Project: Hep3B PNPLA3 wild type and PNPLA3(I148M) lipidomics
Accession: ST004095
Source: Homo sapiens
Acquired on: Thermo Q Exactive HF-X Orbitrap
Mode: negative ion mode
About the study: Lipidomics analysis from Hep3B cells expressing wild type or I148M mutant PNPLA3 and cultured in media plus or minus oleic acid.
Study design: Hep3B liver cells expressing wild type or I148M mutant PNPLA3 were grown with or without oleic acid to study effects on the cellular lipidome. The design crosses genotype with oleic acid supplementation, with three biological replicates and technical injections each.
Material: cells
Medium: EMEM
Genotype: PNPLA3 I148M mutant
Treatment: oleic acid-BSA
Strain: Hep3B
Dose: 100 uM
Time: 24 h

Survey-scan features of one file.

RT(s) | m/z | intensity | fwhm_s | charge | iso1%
649 | 478.3550 | 6.9e4 | 7 | - | -
649 | 220.9701 | 5.4e4 | 7 | - | -
649 | 272.8609 | 5.2e4 | 5 | - | -
649 | 283.1916 | 4.6e4 | 12 | - | -
649 | 659.4662 | 3.3e5 | 17 | - | -
649 | 531.3499 | 3.1e5 | 5 | 1 | 28
649 | 249.9778 | 3.0e5 | 7 | - | -
649 | 485.2729 | 2.9e5 | 5 | 1 | 44
649 | 232.9862 | 2.6e5 | 7 | - | -
649 | 511.3257 | 2.6e5 | 4 | - | -
649 | 797.5324 | 2.5e5 | 7 | 1 | 74
649 | 479.3515 | 2.4e5 | 8 | 1 | 30
649 | 339.1998 | 1.9e5 | 6 | - | -
649 | 721.5849 | 1.7e5 | 12 | - | -
649 | 232.9310 | 1.7e5 | 4 | - | -
649 | 501.2677 | 1.6e5 | 4 | - | -
649 | 504.3545 | 1.3e5 | 7 | - | -
649 | 545.3465 | 1.3e5 | 5 | - | -
649 | 315.2538 | 1.1e5 | 8 | - | -
649 | 265.1477 | 1.1e5 | 5 | - | -
649 | 206.9722 | 1.1e5 | 12 | - | -
649 | 519.3470 | 1.0e5 | 6 | - | -
649 | 285.9084 | 9.0e4 | 6 | - | -
649 | 868.5710 | 8.0e4 | 6 | - | -
649 | 474.3641 | 7.9e4 | 5 | - | -
649 | 743.6325 | 7.8e4 | 10 | - | -
649 | 310.9308 | 7.5e4 | 5 | - | -
649 | 241.9959 | 7.1e4 | 9 | - | -
649 | 249.0335 | 5.5e4 | 9 | - | -
649 | 1457.0620 | 4.9e4 | 7 | - | -
650 | 735.5811 | 2.9e5 | 11 | 1 | 44
650 | 781.6317 | 2.3e5 | 14 | - | -
650 | 455.4104 | 2.0e5 | 10 | 1 | 39
650 | 914.5757 | 1.7e5 | 6 | - | -
650 | 709.4817 | 1.5e5 | 7 | 1 | 50
650 | 467.4466 | 1.4e5 | 10 | - | -
650 | 233.9300 | 1.3e5 | 4 | - | -
650 | 822.5301 | 1.2e5 | 14 | - | -
650 | 474.2860 | 1.2e5 | 16 | - | -
650 | 736.4950 | 1.1e5 | 6 | - | -
650 | 390.8704 | 8.6e4 | 4 | - | -
650 | 230.9556 | 7.8e4 | 6 | - | -
650 | 715.6133 | 6.9e4 | 10 | - | -
650 | 297.2435 | 6.7e4 | 11 | - | -
650 | 311.2228 | 6.4e4 | 10 | - | -
650 | 215.0920 | 5.3e4 | 6 | - | -
651 | 734.5356 | 2.2e5 | 5 | 1 | 55
651 | 483.4418 | 1.5e5 | 10 | - | -
651 | 606.5106 | 1.4e5 | 6 | - | -
651 | 297.1623 | 1.4e5 | 12 | - | -
651 | 832.5032 | 1.1e5 | 9 | - | -
651 | 469.4259 | 9.3e4 | 7 | - | -
651 | 313.2382 | 9.0e4 | 18 | - | -
651 | 1447.1252 | 7.2e4 | 4 | - | -
652 | 830.5980 | 1.6e5 | 5 | 1 | 54
652 | 831.6469 | 1.2e5 | 10 | 1 | 66
652 | 1454.0972 | 1.1e5 | 11 | - | -
652 | 1465.0746 | 9.3e4 | 6 | 1 | 91
652 | 859.5835 | 9.2e4 | 5 | - | -
652 | 864.5563 | 6.8e4 | 4 | - | -
653 | 674.4978 | 1.2e5 | 7 | - | -
653 | 1468.0377 | 1.1e5 | 8 | 1 | 101
653 | 770.5747 | 1.1e5 | 6 | - | -
653 | 811.5818 | 1.1e5 | 4 | - | -
653 | 844.5946 | 8.6e4 | 4 | - | -
653 | 1583.1081 | 7.3e4 | 7 | - | -
654 | 481.3323 | 2.8e5 | 7 | - | -
654 | 800.6129 | 1.1e5 | 6 | - | -
654 | 795.5882 | 1.0e5 | 4 | - | -
654 | 880.4877 | 8.6e4 | 4 | - | -
655 | 944.5627 | 2.2e5 | 8 | 1 | 50
655 | 898.4832 | 1.4e5 | 6 | - | -
655 | 892.4652 | 1.4e5 | 6 | - | -
656 | 248.9725 | 1.7e5 | 7 | - | -
656 | 221.1544 | 8.0e4 | 8 | - | -
657 | 1552.0361 | 1.8e5 | 4 | 1 | 108
657 | 747.6250 | 9.3e4 | 4 | - | -
657 | 484.9994 | 6.6e4 | 6 | - | -
658 | 214.1345 | 1.4e5 | 22 | - | -
658 | 691.5115 | 1.3e5 | 8 | - | -
658 | 1483.0763 | 1.3e5 | 11 | - | -
658 | 846.5860 | 7.9e4 | 4 | - | -
658 | 1494.0521 | 2.7e5 | 8 | 1 | 89
658 | 838.5602 | 2.5e5 | 11 | 1 | 57
658 | 841.5710 | 1.4e5 | 15 | - | -
658 | 1491.0863 | 1.2e5 | 10 | 1 | 129
659 | 713.5606 | 2.9e5 | 11 | 1 | 53
659 | 789.9311 | 1.4e5 | 5 | - | -
659 | 1621.0994 | 1.2e5 | 7 | - | -
659 | 872.4832 | 8.6e4 | 5 | - | -
659 | 681.6138 | 8.6e4 | 4 | - | -
660 | 918.4813 | 3.2e5 | 8 | 1 | 70
660 | 662.4768 | 2.4e5 | 8 | - | -
660 | 789.4603 | 2.2e5 | 4 | - | -
660 | 686.4846 | 1.5e5 | 21 | - | -
660 | 1600.0321 | 1.5e5 | 6 | 1 | 91
660 | 776.9538 | 1.2e5 | 4 | - | -
660 | 1482.0730 | 1.1e5 | 12 | - | -
661 | 924.4992 | 2.8e5 | 9 | 1 | 48
661 | 783.1035 | 1.3e5 | 5 | - | -
661 | 1479.1099 | 1.1e5 | 10 | - | -
662 | 782.1129 | 2.6e5 | 5 | - | -
662 | 1082.6836 | 2.1e5 | 10 | - | -
662 | 1588.0536 | 1.6e5 | 6 | 1 | 91
662 | 902.5077 | 1.5e5 | 7 | - | -
664 | 1570.0870 | 2.6e5 | 5 | 1 | 81
664 | 481.4625 | 1.4e5 | 10 | - | -
665 | 1546.0839 | 2.4e5 | 9 | 1 | 94
665 | 1608.1192 | 2.5e5 | 10 | - | -
665 | 840.5744 | 1.3e5 | 8 | - | -
666 | 906.5024 | 3.2e5 | 12 | - | -
666 | 782.8886 | 2.8e5 | 15 | - | -
666 | 776.1660 | 2.7e5 | 8 | 2 | 63
666 | 770.2787 | 2.4e5 | 17 | - | -
666 | 776.4378 | 1.9e5 | 12 | - | -
666 | 777.1653 | 1.1e5 | 4 | - | -
667 | 928.6060 | 1.5e5 | 5 | - | -
667 | 726.5062 | 9.5e4 | 6 | - | -
668 | 776.9441 | 3.0e5 | 10 | - | -
668 | 782.5340 | 2.8e5 | 7 | 1 | 52
668 | 1609.1251 | 1.9e5 | 8 | - | -
668 | 826.9996 | 1.7e5 | 7 | - | -
668 | 890.5251 | 1.4e5 | 8 | - | -
668 | 793.5318 | 9.7e4 | 3 | - | -
669 | 912.5202 | 2.1e5 | 11 | - | -
669 | 776.1297 | 1.9e5 | 8 | 1 | 66
669 | 1634.1358 | 1.9e5 | 7 | - | -
669 | 761.5803 | 1.6e5 | 7 | - | -
669 | 956.5204 | 1.3e5 | 6 | - | -
669 | 206.6401 | 1.2e5 | 5 | - | -
670 | 761.5341 | 2.3e5 | 4 | - | -
670 | 937.5825 | 2.0e5 | 5 | - | -
670 | 453.4310 | 1.4e5 | 24 | - | -
670 | 833.5296 | 9.4e4 | 5 | - | -
671 | 873.5507 | 2.3e5 | 9 | - | -
671 | 907.5073 | 1.6e5 | 10 | - | -
671 | 1661.1608 | 1.5e5 | 5 | - | -
672 | 1635.1392 | 2.3e5 | 10 | - | -
673 | 735.5005 | 3.2e5 | 12 | - | -
673 | 1660.1540 | 1.6e5 | 5 | - | -
674 | 793.5582 | 3.3e5 | 6 | - | -
674 | 222.8777 | 1.5e5 | 7 | - | -
674 | 708.4985 | 1.5e5 | 5 | - | -
675 | 1669.1244 | 3.0e5 | 4 | 1 | 102
675 | 711.4967 | 2.7e5 | 12 | 1 | 73
675 | 744.5469 | 2.6e5 | 9 | - | -
675 | 1473.0719 | 1.4e5 | 7 | - | -
675 | 1566.0732 | 9.9e4 | 6 | - | -
676 | 1602.0719 | 2.4e5 | 11 | - | -
676 | 795.9768 | 2.1e5 | 11 | - | -
676 | 809.2281 | 1.9e5 | 11 | - | -
676 | 932.5185 | 1.8e5 | 8 | - | -
676 | 1592.0886 | 1.5e5 | 7 | - | -
677 | 689.5608 | 3.2e5 | 10 | - | -
677 | 856.5126 | 2.0e5 | 6 | - | -
677 | 200.6400 | 1.7e5 | 15 | - | -
677 | 200.6448 | 1.6e5 | 13 | - | -
678 | 1479.0238 | 2.8e5 | 4 | - | -
678 | 1470.0527 | 2.5e5 | 11 | 1 | 94
679 | 782.4958 | 3.2e5 | 5 | - | -
679 | 1546.0850 | 2.5e5 | 7 | 1 | 127
680 | 1572.1033 | 2.5e5 | 15 | 1 | 140
680 | 1518.0738 | 1.9e5 | 5 | - | -
681 | 899.5663 | 2.3e5 | 6 | - | -
681 | 1626.0675 | 2.1e5 | 3 | - | -
682 | 302.8277 | 1.9e5 | 17 | - | -
683 | 762.5985 | 2.9e5 | 7 | 1 | 67
683 | 302.8313 | 2.6e5 | 17 | - | -
683 | 701.5841 | 2.0e5 | 19 | - | -
684 | 758.3989 | 3.4e5 | 8 | - | -
684 | 221.3936 | 3.0e5 | 7 | - | -
684 | 221.6382 | 2.6e5 | 5 | - | -
684 | 221.6441 | 2.6e5 | 4 | - | -
684 | 1648.0728 | 2.5e5 | 6 | - | -
685 | 1635.0757 | 3.2e5 | 5 | - | -
685 | 1015.5077 | 3.1e5 | 6 | - | -
686 | 1480.0366 | 3.2e5 | 6 | - | -
686 | 849.5494 | 2.9e5 | 18 | - | -
686 | 1693.1243 | 2.1e5 | 5 | - | -
687 | 299.9190 | 2.4e5 | 5 | - | -
687 | 220.8768 | 1.2e5 | 5 | - | -
688 | 900.4974 | 1.6e5 | 5 | - | -
688 | 743.5951 | 1.3e5 | 9 | - | -
689 | 854.5141 | 2.5e5 | 12 | - | -
689 | 1545.0905 | 2.4e5 | 6 | - | -
689 | 1570.1028 | 1.9e5 | 10 | - | -
689 | 582.5108 | 1.0e5 | 6 | - | -
690 | 920.5625 | 1.5e5 | 4 | - | -
690 | 815.5064 | 1.4e5 | 8 | - | -
690 | 932.5183 | 1.3e5 | 8 | - | -
690 | 711.4980 | 1.1e5 | 11 | - | -
691 | 769.5603 | 3.3e5 | 13 | - | -
691 | 1586.1360 | 2.6e5 | 9 | 1 | 84
691 | 858.5268 | 2.2e5 | 8 | 1 | 60
691 | 844.4667 | 1.1e5 | 11 | - | -
691 | 207.1442 | 9.9e4 | 10 | - | -
691 | 302.8291 | 8.6e4 | 20 | - | -
692 | 1544.0894 | 2.6e5 | 10 | - | -
692 | 1571.1072 | 2.0e5 | 7 | - | -
693 | 1612.1506 | 1.9e5 | 7 | 1 | 83
